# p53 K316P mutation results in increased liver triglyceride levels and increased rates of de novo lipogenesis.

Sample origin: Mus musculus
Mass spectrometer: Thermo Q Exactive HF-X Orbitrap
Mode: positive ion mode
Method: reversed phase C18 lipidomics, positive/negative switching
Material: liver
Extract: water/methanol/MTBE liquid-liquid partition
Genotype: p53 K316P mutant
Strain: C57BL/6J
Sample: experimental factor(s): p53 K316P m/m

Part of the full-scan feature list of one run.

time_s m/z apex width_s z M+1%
748 751.588 1.3e6 5 - -
748 735.572 1.1e6 14 - -
748 886.696 9.2e5 5 - -
748 915.706 8.3e5 7 - -
749 614.624 2.6e7 5 1 44
749 850.655 2.4e7 5 1 53
749 784.646 2.1e7 7 1 62
749 789.600 1.1e7 5 1 53
749 980.280 5.0e6 7 - -
749 810.660 4.8e6 5 1 66
749 1649.379 4.5e6 5 1 72
749 602.624 3.8e6 5 - -
749 858.693 3.5e6 5 1 50
749 368.389 2.2e6 7 - -
749 905.759 1.8e6 23 - -
749 904.834 1.5e6 14 - -
749 865.690 1.1e6 14 - -
749 312.363 9.6e5 20 - -
749 415.212 9.4e5 20 - -
749 876.664 6.4e5 10 - -
751 650.645 2.9e7 7 1 48
751 1176.858 1.7e7 5 1 84
751 661.539 6.0e6 15 1 41
751 439.379 4.2e6 8 1 27
751 832.679 4.1e6 5 1 60
751 713.570 3.2e6 14 1 50
751 938.726 2.5e6 7 - -
751 828.646 2.4e6 7 - -
751 687.628 2.0e6 8 - -
751 813.551 1.5e6 23 - -
751 943.678 7.2e5 10 - -
751 1204.863 7.1e5 8 - -
752 608.671 2.0e7 7 1 49
752 1591.442 4.6e6 4 1 113
752 1590.442 2.7e6 5 - -
752 739.586 1.7e6 9 - -
752 537.536 1.4e6 49 - -
752 645.544 1.2e6 17 - -
752 590.486 7.0e5 11 - -
753 672.627 2.3e7 7 1 45
